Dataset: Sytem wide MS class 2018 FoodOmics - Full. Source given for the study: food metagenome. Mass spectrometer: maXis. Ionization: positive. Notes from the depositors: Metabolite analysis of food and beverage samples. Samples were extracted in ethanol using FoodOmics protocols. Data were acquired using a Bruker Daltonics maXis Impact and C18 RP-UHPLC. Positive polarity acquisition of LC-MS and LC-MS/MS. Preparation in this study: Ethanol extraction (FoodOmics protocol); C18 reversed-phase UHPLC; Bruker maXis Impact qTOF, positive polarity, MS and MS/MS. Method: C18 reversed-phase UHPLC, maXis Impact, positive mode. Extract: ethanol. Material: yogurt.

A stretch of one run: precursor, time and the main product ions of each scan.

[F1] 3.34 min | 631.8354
459.736=100
564.314=80
133.058=77
509.269=76
246.141=68
460.237=62
395.216=55
355.154=55
226.115=43
86.096=40
509.769=35
631.834=33
565.807=32
302.130=31
454.223=31
157.132=31
445.737=29
436.223=29

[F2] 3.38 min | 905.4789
329.177=100
905.492=46
428.242=40
529.290=34
770.386=29
699.355=26
788.405=23
330.179=22
201.119=20
228.131=18
700.363=16
771.392=15
173.127=15
101.071=14
478.244=14
887.480=13
200.136=13
752.380=13

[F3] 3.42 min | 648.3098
147.074=100
605.293=87
248.119=69
577.298=59
244.124=59
130.048=58
648.310=43
450.226=38
245.126=31
606.296=29
217.130=29
129.101=27
411.212=27
468.236=25
316.160=21
469.237=19
110.070=19
440.242=19

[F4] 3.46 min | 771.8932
771.892=100
299.201=58
532.232=47
326.164=41
227.099=30
129.101=26
281.193=25
147.073=24
183.145=22
244.123=21
769.311=20
261.117=17
271.210=15
457.206=15
233.121=14
84.081=13
200.138=12
671.330=12

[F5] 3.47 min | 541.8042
244.125=100
147.074=45
216.131=20
216.094=20
129.101=15
530.284=15
130.048=13
245.128=13
227.099=11
512.274=9
303.125=8
70.066=8
105.065=7
431.218=5
169.131=4
531.287=4
198.120=4
84.081=4

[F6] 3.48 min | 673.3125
235.104=100
207.109=95
136.074=91
120.079=69
382.169=43
283.139=38
355.192=34
133.058=34
129.101=32
428.244=23
227.099=22
401.201=22
183.147=21
218.111=20
570.277=20
669.349=19
200.101=18
339.196=18

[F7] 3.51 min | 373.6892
110.070=100
290.156=23
308.166=22
136.073=21
86.096=20
143.117=17
225.095=17
179.090=17
132.100=16
207.084=10
251.147=9
197.099=7
166.058=7
223.103=7
228.117=7
180.074=6
360.163=6
215.019=6

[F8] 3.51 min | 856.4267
643.319=100
284.119=50
397.202=49
644.322=38
496.268=24
856.425=24
369.207=15
610.307=11
398.204=10
645.323=8
186.122=8
285.123=7
709.375=7
497.270=7
497.228=6
468.275=6
155.079=5
214.115=5

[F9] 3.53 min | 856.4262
643.318=100
284.119=51
397.202=51
644.322=37
496.269=27
856.426=24
369.207=16
398.205=12
186.120=10
610.309=9
709.374=8
645.323=8
285.123=7
497.271=7
497.228=7
155.079=6
214.115=6
468.272=6

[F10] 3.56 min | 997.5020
569.283=100
997.503=45
570.286=29
656.314=21
865.451=16
324.150=11
437.232=10
866.454=9
657.316=7
752.369=6
571.289=6
472.233=6
552.258=5
526.278=5
524.263=5
455.206=5
411.181=4
429.228=4

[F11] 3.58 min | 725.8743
136.074=100
247.099=74
186.084=73
299.134=60
285.150=52
230.073=45
158.090=43
268.161=34
584.807=30
183.146=29
213.047=29
312.186=25
327.128=24
455.184=22
381.242=22
133.059=22
86.096=21
129.100=20

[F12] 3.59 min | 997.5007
569.283=100
997.494=40
570.288=39
656.317=18
630.320=15
865.452=15
710.338=14
866.453=13
437.234=12
324.149=10
657.319=9
213.154=9
752.373=9
521.260=7
526.276=7
437.204=7
185.164=7
623.330=7

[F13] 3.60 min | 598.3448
244.125=100
147.074=29
245.128=13
227.099=8
130.048=7
129.100=5
216.131=5
216.095=4
101.070=4
416.207=4
544.297=4
70.066=4
311.166=4
86.097=3
329.176=3
173.126=3
303.125=3
169.132=3

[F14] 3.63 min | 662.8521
186.084=100
158.090=76
285.151=60
183.146=39
520.780=27
226.114=24
211.141=23
312.186=21
141.064=19
521.282=15
268.125=13
187.087=11
286.154=10
159.093=8
267.140=7
199.106=7
70.065=6
257.156=6

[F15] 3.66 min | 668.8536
136.074=100
299.133=57
133.059=35
86.096=30
268.160=30
246.140=25
381.243=20
327.128=19
455.185=19
129.101=18
257.120=14
240.130=14
300.137=13
292.124=12
509.336=11
101.070=11
197.125=10
169.130=10

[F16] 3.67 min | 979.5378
979.537=100
620.362=18
733.441=11
381.244=8
507.283=8
962.505=6
240.129=6
592.367=6
621.370=6
734.446=5
268.160=5
436.247=5
353.217=5
847.493=4
544.302=4
247.097=4
314.163=4
740.413=4

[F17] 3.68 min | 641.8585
244.124=100
147.074=25
173.126=16
245.127=13
201.120=8
227.098=7
216.094=5
130.048=5
216.130=5
129.100=4
503.236=4
303.123=3
70.066=3
631.329=3
398.195=3
288.150=2
416.206=2
440.241=2

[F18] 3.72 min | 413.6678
110.070=100
86.096=32
207.082=29
342.148=27
143.114=27
132.099=23
377.183=18
136.072=18
290.153=18
179.088=17
251.145=14
308.165=11
148.071=10
291.157=9
343.153=9
188.065=8
224.109=8
305.057=8

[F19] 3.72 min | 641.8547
244.123=100
147.073=28
173.123=19
245.125=13
201.117=9
129.100=8
227.096=7
130.045=6
216.093=5
216.130=5
398.192=4
70.066=4
416.201=4
503.228=3
215.135=3
197.122=3
86.094=3
101.068=3

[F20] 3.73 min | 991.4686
991.468=100
730.378=51
631.311=48
302.162=46
284.151=41
712.374=40
397.231=35
613.302=30
516.290=29
577.232=29
859.420=28
431.201=26
954.547=23
201.119=22
498.281=22
632.316=21
731.378=20
841.402=18

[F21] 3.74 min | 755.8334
136.073=100
147.073=49
310.132=44
130.047=25
601.271=12
601.770=12
137.076=11
407.194=10
227.110=9
311.134=8
299.130=8
591.273=8
519.742=7
250.112=7
244.133=7
755.834=6
293.109=6
602.274=6

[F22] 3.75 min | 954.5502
954.550=100
326.162=2
718.324=2
327.206=2
414.234=1
227.096=1
841.470=1
605.334=1
297.150=1
613.284=1
541.315=1
854.424=1
328.214=1
397.212=1
386.240=1
567.303=1

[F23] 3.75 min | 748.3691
328.216=100
292.122=56
136.073=44
197.124=43
169.130=40
421.162=34
181.093=27
457.255=24
231.165=21
329.218=20
748.369=20
275.096=11
280.159=10
258.103=10
422.164=9
293.126=9
617.277=8
209.087=7

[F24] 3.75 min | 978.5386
978.539=100
244.123=31
735.423=27
440.240=25
539.307=11
736.424=10
426.224=10
441.238=6
129.099=5
540.308=5
707.424=5
553.322=5
622.338=4
627.320=4
523.277=3
245.127=3
408.212=3
737.427=3

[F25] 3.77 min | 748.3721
328.216=100
292.123=58
197.124=45
169.131=44
136.074=44
421.164=33
181.095=30
231.165=22
748.371=21
457.257=19
329.219=13
275.098=12
293.127=9
209.089=9
129.101=9
280.161=9
422.163=8
617.280=8

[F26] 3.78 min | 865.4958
865.497=100
620.365=30
507.286=22
733.445=21
381.243=19
436.246=15
621.364=13
626.374=12
268.161=11
734.449=11
353.214=9
240.129=8
197.127=8
592.364=8
311.166=8
508.283=8
424.247=7
494.325=7

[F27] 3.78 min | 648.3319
147.074=100
185.161=73
130.048=71
213.155=35
324.149=35
246.141=23
86.095=22
381.168=18
437.230=16
198.084=16
227.099=15
155.080=14
634.309=13
492.200=13
342.193=12
409.233=12
551.269=11
266.109=11

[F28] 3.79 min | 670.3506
201.082=100
200.097=87
129.100=86
226.113=84
643.362=73
216.128=69
530.279=68
216.093=67
354.204=56
425.242=43
218.108=42
370.708=40
198.119=36
619.249=36
524.305=35
105.064=35
183.145=32
70.065=31

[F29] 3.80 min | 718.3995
244.123=100
169.130=37
147.073=24
524.304=22
245.125=20
185.160=19
197.123=17
612.329=15
504.231=15
612.828=15
514.267=14
310.205=14
354.206=14
129.100=12
226.114=12
130.047=11
425.241=11
514.766=10

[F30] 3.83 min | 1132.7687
274.085=100
292.095=38
877.434=29
204.081=27
186.070=18
126.052=14
878.429=13
167.031=13
138.052=11
275.088=11
366.131=11
256.075=10
197.041=10
247.123=9
121.026=9
144.062=9
148.058=8
495.169=8

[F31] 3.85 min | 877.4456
302.169=100
284.159=76
877.445=67
631.325=57
397.242=54
730.394=50
201.123=46
215.138=36
431.211=36
613.315=34
516.299=33
173.128=33
712.383=32
415.253=30
463.201=30
498.290=28
187.143=25
247.128=24

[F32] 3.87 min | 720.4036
173.130=100
200.106=76
201.089=73
226.120=60
354.217=54
201.125=44
129.104=43
425.254=30
524.326=27
101.073=26
218.117=26
216.137=25
216.099=20
115.089=18
84.046=18
183.151=18
198.124=18
169.136=17

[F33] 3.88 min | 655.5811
130.052=100
226.157=85
234.110=72
129.104=69
147.078=67
217.135=63
217.083=42
328.168=41
175.092=40
245.132=36
231.124=35
229.157=33
84.046=30
169.136=29
197.131=24
216.133=24
120.083=23
199.074=23

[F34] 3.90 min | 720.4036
221.094=100
243.137=95
193.099=81
260.163=71
334.179=70
173.131=65
242.151=49
86.099=47
136.077=45
463.223=42
201.091=40
371.198=39
341.185=37
226.122=37
240.100=36
129.104=36
200.104=34
372.179=29

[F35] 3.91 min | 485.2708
284.127=100
228.137=59
155.084=41
148.062=35
397.212=28
369.217=19
285.130=19
256.132=19
183.115=17
211.110=15
86.099=13
247.132=13
200.141=13
130.051=11
327.206=9
102.057=9
398.214=8
84.046=8

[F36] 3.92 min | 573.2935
136.077=100
217.136=88
270.122=57
235.147=35
129.104=34
245.131=31
110.073=30
337.227=27
155.084=26
502.281=24
537.282=20
317.673=20
120.082=17
365.222=14
263.141=14
480.260=14
70.068=13
218.139=13

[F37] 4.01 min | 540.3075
215.139=100
200.140=79
155.118=28
409.244=21
308.196=20
537.304=16
141.102=15
183.149=14
183.113=14
211.146=14
391.235=13
216.143=13
70.068=12
195.113=11
228.134=10
312.192=10
201.141=10
426.271=10

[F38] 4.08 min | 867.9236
243.108=100
390.176=95
129.102=72
187.107=58
261.122=53
244.127=45
369.140=44
351.128=44
424.185=44
233.127=42
321.118=38
840.409=37
611.280=36
498.197=35
623.318=33
825.900=33
468.187=33
495.221=32

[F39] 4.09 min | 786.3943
243.108=100
390.176=73
261.122=37
132.077=28
424.185=26
233.128=25
244.125=24
226.081=24
187.107=20
495.222=19
391.178=19
623.316=18
129.102=15
503.259=15
373.149=13
136.076=12
120.081=10
425.188=8

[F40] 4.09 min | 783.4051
243.108=100
390.176=74
261.122=40
244.127=31
132.077=29
424.185=27
233.128=26
226.082=24
495.222=21
623.316=19
187.107=18
129.102=15
373.150=14
391.179=13
136.076=13
503.260=13
245.129=10
217.133=10

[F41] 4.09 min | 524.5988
136.076=100
243.108=54
129.102=51
233.128=45
390.175=34
261.122=31
187.107=28
132.076=21
217.133=21
244.128=19
226.081=18
120.080=17
70.067=15
200.139=15
424.185=11
299.138=11
391.177=10
235.143=10

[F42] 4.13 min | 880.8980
718.339=100
605.254=59
832.364=52
235.091=42
622.227=36
690.341=36
719.339=31
349.132=30
212.102=30
833.367=30
475.176=29
331.129=28
605.214=27
257.135=24
332.107=22
183.151=20
422.241=20
534.216=20

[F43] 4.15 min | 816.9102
233.128=100
731.858=77
732.362=61
732.858=44
261.122=42
143.118=34
166.085=29
614.303=29
613.798=29
649.319=22
347.172=21
171.113=21
649.818=20
365.179=20
614.804=19
575.317=19
268.164=19
234.131=19

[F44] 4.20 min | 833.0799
341.181=100
244.128=48
342.185=20
395.228=10
147.075=8
742.363=7
526.269=7
296.158=7
245.129=6
120.081=6
742.863=5
637.298=5
278.151=5
367.231=5
673.335=5
637.794=4
488.247=4
743.366=4

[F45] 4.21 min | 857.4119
426.176=100
525.244=48
427.180=26
526.247=18
638.328=16
298.119=14
497.249=11
297.117=10
101.071=7
639.331=7
220.092=6
725.360=6
315.144=6
333.175=5
130.066=4
270.123=4
432.245=4
498.251=4

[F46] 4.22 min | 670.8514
201.123=100
173.128=70
634.329=65
300.191=44
270.119=39
635.331=26
217.133=23
136.076=21
337.222=16
502.275=14
245.128=13
537.276=12
202.126=11
110.072=11
365.217=11
480.256=11
235.144=10
521.261=9

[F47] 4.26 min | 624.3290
622.030=100
540.007=11
558.017=4
120.082=3
477.989=3
455.987=2
219.151=2
475.996=2

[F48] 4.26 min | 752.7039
341.183=100
244.130=62
342.186=23
147.077=17
526.273=12
395.230=12
245.131=12
516.730=11
621.797=11
296.160=11
120.082=10
367.236=10
278.151=10
670.279=8
110.073=7
517.229=6
195.113=6
622.298=6

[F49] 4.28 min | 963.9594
234.110=100
708.323=70
217.135=52
963.960=44
245.129=43
147.078=41
233.097=39
833.418=37
226.156=35
261.091=34
833.914=29
709.325=25
464.200=25
328.168=22
714.386=21
834.420=21
346.178=18
893.426=18

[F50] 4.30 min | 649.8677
136.076=100
339.204=32
235.145=19
231.172=17
263.139=13
483.261=13
567.308=12
531.283=12
101.072=12
314.673=11
183.150=11
513.273=11
211.146=10
264.136=8
255.136=8
502.267=8
86.098=8
137.079=7

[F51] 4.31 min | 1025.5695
827.431=100
828.434=47
1025.569=46
781.464=39
583.325=34
782.464=18
455.267=15
829.438=11
584.330=11
245.116=7
342.178=7
653.404=6
682.396=6
373.173=6
1023.573=5
355.161=5
1023.233=5
783.465=5

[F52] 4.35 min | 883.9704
244.130=100
201.124=72
300.193=64
173.129=26
245.131=21
883.969=16
147.077=13
652.344=11
217.135=11
301.195=11
463.256=11
652.847=10
136.076=10
816.439=9
733.877=8
202.127=7
734.377=7
502.278=6

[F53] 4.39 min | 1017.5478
640.369=100
1017.547=42
641.371=36
787.436=16
886.452=10
323.173=9
788.441=8
642.375=7
509.274=6
543.315=6
231.117=6
410.205=6
887.456=5
475.239=5
378.186=4
404.165=4
491.263=4
700.351=4

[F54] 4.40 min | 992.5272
992.525=100
187.109=87
809.421=65
129.103=59
623.322=58
315.204=51
261.125=48
185.129=47
424.189=47
495.226=45
883.437=43
914.510=43
801.428=39
357.153=39
654.359=35
526.301=32
637.334=31
157.134=31

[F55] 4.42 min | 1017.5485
640.369=100
1017.547=40
641.373=34
787.438=15
886.452=9
788.440=8
323.174=8
642.376=7
543.317=7
509.275=6
231.117=5
410.205=5
887.456=5
404.167=5
700.351=4
378.188=4
475.238=4
491.264=4

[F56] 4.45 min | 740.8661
263.140=100
226.157=25
233.097=23
217.134=21
231.172=18
185.093=16
714.385=15
245.131=14
264.142=14
515.280=14
261.091=13
500.776=12
500.275=12
166.089=11
615.357=11
167.085=11
395.208=11
458.741=11

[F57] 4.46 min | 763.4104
244.131=100
147.078=19
245.132=19
365.221=13
337.226=12
217.136=8
609.346=7
227.104=6
263.140=6
235.145=5
299.137=5
183.152=4
136.076=4
281.126=4
655.346=4
412.221=4
212.105=4
130.052=4

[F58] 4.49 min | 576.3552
404.730=100
405.232=56
390.733=51
231.173=34
342.206=33
183.151=32
391.234=26
447.275=25
155.083=22
86.099=21
410.255=19
461.273=19
211.146=17
356.204=16
342.708=15
447.777=15
467.277=13
405.733=12

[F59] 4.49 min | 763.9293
120.082=100
244.131=66
681.913=41
643.383=40
245.188=39
530.297=37
751.080=36
682.416=36
216.100=35
632.378=35
354.217=34
129.104=32
750.747=30
216.137=30
226.121=30
632.879=28
751.415=24
524.324=23

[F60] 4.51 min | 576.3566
404.732=100
390.734=58
405.233=55
342.207=41
183.151=37
231.173=36
155.084=30
86.099=29
391.236=28
410.255=26
447.277=24
342.708=19
211.147=19
467.278=18
356.205=18
461.274=18
70.068=17
447.778=15
